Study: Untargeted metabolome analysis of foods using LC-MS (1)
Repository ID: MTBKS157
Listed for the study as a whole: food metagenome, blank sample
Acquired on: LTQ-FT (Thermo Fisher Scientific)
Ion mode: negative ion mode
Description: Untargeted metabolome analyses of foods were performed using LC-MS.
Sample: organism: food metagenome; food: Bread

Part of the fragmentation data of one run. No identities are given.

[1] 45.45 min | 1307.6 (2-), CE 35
927.4	8
1090.5	5
1193.0	5
1196.9	5
1197.6	6
1199.8	5
1201.4	8
1202.2	5
1205.9	16
1206.7	8
1208.6	18
1209.2	15
1215.2	25
1223.9	100
1261.8	6
1270.8	5
1274.7	6
1276.8	11
1283.6	19
1284.2	13
1285.7	20
1289.8	10
1290.5	5
1292.5	6
1293.2	4
1524.8	4
1687.6	7
1688.7	5

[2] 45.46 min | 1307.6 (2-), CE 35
927.5	6
1184.6	8
1187.1	8
1197.8	6
1200.3	6
1201.4	6
1205.9	13
1206.6	14
1208.8	33
1214.9	19
1215.7	7
1223.9	100
1224.6	17
1262.1	8
1270.7	9
1275.2	8
1276.9	12
1277.7	7
1283.8	32
1284.7	9
1285.8	22
1286.6	6
1289.9	14
1290.6	6
1292.7	13
1524.6	6
1687.6	7
1688.6	6

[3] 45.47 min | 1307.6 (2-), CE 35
1026.7	4
1054.5	8
1062.9	4
1090.5	5
1091.3	3
1186.5	4
1191.1	4
1192.8	3
1199.6	8
1201.6	7
1206.1	20
1208.5	18
1214.7	13
1223.6	100
1252.4	3
1261.9	5
1270.4	5
1274.4	6
1275.1	4
1276.6	9
1277.7	4
1280.8	4
1283.5	24
1285.7	28
1289.6	17
1292.5	4
1524.6	5
1687.6	10

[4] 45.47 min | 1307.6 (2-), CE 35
927.3	5
1091.6	5
1180.7	5
1192.0	5
1197.9	15
1200.1	9
1202.2	21
1206.4	20
1207.0	11
1209.3	33
1215.3	30
1216.2	11
1223.9	49
1224.7	100
1262.3	5
1268.0	5
1269.4	6
1275.5	6
1277.2	10
1278.0	8
1284.3	33
1285.1	7
1285.9	13
1286.6	23
1290.5	18
1293.3	16
1525.3	5
1688.3	8

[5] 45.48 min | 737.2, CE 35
357.0	9
369.8	5
380.5	5
403.5	4
414.8	5
459.2	8
475.7	10
481.1	11
529.5	5
574.4	5
589.3	6
594.3	7
622.1	6
623.1	8
636.4	10
655.4	24
656.0	16
658.6	4
669.5	24
671.4	9
690.4	8
693.4	33
696.7	29
707.4	14
715.5	11
719.4	9
727.6	100
728.4	23

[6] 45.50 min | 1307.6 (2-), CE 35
927.1	5
1054.5	7
1181.5	5
1184.3	9
1186.7	6
1190.9	11
1193.7	5
1197.2	14
1199.7	5
1201.6	19
1205.9	21
1208.5	37
1214.6	20
1219.6	6
1223.6	100
1261.6	7
1263.4	5
1274.4	16
1276.5	16
1280.8	7
1283.4	9
1284.2	5
1285.5	13
1289.7	19
1292.6	5
1524.5	6
1687.7	10
1947.7	54

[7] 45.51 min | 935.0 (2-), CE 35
410.3	5
436.3	6
658.4	3
698.5	3
707.7	4
716.1	10
720.5	30
721.2	4
754.2	3
857.1	6
868.7	100
869.6	5
877.4	66
878.1	14
905.1	6
913.0	6
914.0	4
917.4	19
926.2	27
926.8	5
1317.8	4
1432.4	3
1441.7	28
1442.8	11

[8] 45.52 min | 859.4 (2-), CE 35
579.3	4
800.6	3
815.7	23
822.5	5
828.7	12
837.6	100
844.7	4
1113.4	4

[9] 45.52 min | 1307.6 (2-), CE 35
1006.9	4
1010.8	6
1187.4	5
1191.2	6
1197.8	8
1200.7	20
1201.4	4
1202.6	8
1207.0	19
1209.4	23
1210.1	10
1215.7	17
1223.9	22
1224.5	100
1225.3	16
1269.5	5
1271.5	13
1275.7	8
1277.6	17
1278.5	8
1282.0	4
1284.4	24
1285.1	12
1286.4	20
1287.2	10
1290.7	20
1293.5	6
1688.8	9

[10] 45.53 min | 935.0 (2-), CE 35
410.3	8
436.2	9
575.2	3
667.6	6
708.0	5
716.4	11
720.7	44
848.3	3
868.8	81
869.5	25
877.6	100
878.7	4
904.3	7
905.0	15
905.9	8
912.8	4
914.3	5
917.3	64
918.0	12
918.6	4
926.1	61
926.8	4
1318.7	9
1335.7	6
1424.7	3
1441.8	19
1442.8	14
1539.6	4

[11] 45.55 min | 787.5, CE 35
281.2	5
283.3	4
415.4	6
417.1	9
419.3	13
435.2	3
697.2	4
699.4	100
700.5	85
764.7	6
769.5	3

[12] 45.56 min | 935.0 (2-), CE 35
410.2	6
436.2	5
667.9	7
685.5	6
712.6	5
716.2	9
720.7	38
725.8	7
819.9	6
868.4	69
869.2	100
877.5	78
878.5	18
890.3	5
904.3	18
905.0	17
905.7	11
914.4	8
917.1	49
918.1	32
926.2	42
927.0	9
1322.8	5
1335.6	5
1336.5	6
1415.7	8
1441.8	17
1442.7	24

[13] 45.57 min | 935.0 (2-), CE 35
436.4	6
667.9	6
699.6	6
716.1	6
720.7	40
810.1	7
861.9	5
868.6	100
877.4	82
878.1	26
891.3	4
895.6	6
896.3	4
903.8	8
904.7	23
905.6	8
911.1	9
913.0	4
914.2	5
916.1	6
917.4	72
918.1	6
926.3	17
1321.6	6
1335.8	7
1441.8	21
1442.9	9
1809.0	6

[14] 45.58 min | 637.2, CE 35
314.1	9
329.1	100

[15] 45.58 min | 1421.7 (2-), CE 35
1113.5	10
1246.9	5
1256.1	6
1275.9	5
1341.8	8
1345.8	11
1354.8	17
1363.7	15
1366.4	6
1368.8	10
1374.9	6
1375.8	7
1377.3	8
1381.2	20
1388.5	5
1390.3	82
1391.2	8
1397.3	10
1399.0	49
1399.7	31
1403.3	45
1404.2	7
1406.3	7
1542.5	6
1950.4	50
1952.9	100
1975.5	7
1984.5	7

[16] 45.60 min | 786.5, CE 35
281.2	5
283.4	4
417.4	10
419.4	7
437.5	5
699.5	100
764.3	6

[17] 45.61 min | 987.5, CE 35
899.6	27
925.5	4
943.5	100
947.1	3
969.6	7

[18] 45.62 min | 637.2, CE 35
299.0	4
314.1	14
329.2	100

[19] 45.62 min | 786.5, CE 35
415.1	5
417.3	12
419.2	21
420.4	11
437.1	4
699.5	59
700.5	100
734.4	4
743.6	8
755.6	5
765.5	9
769.4	4

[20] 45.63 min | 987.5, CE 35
899.4	16
900.6	26
943.4	98
944.5	100
969.7	3
970.6	6

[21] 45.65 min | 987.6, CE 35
899.5	24
943.5	100
969.5	5

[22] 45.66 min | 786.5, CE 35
281.3	4
283.3	3
417.3	7
419.2	8
699.5	100
755.6	3
764.7	8
768.7	3

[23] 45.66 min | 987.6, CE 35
899.5	16
900.6	20
943.5	91
944.6	100
970.4	7

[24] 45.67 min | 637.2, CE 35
314.2	10
329.1	100

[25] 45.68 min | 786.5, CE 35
281.3	6
283.1	3
417.1	8
418.2	4
419.3	19
420.3	6
437.4	6
699.4	97
700.5	100
713.6	3
743.5	4
756.5	7
765.0	9
768.0	4
769.1	11

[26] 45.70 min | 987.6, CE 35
899.6	27
943.5	100
969.6	4

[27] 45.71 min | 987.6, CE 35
899.5	15
900.6	21
943.5	76
944.6	100
970.6	6

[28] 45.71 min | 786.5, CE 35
281.2	5
283.2	5
415.4	4
417.2	6
419.2	21
435.4	3
437.4	6
699.0	21
699.6	100
764.5	18

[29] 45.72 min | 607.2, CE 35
284.1	19
299.1	100

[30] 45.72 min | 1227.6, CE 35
854.6	7
937.6	71
1196.4	4
1205.1	5
1209.5	100
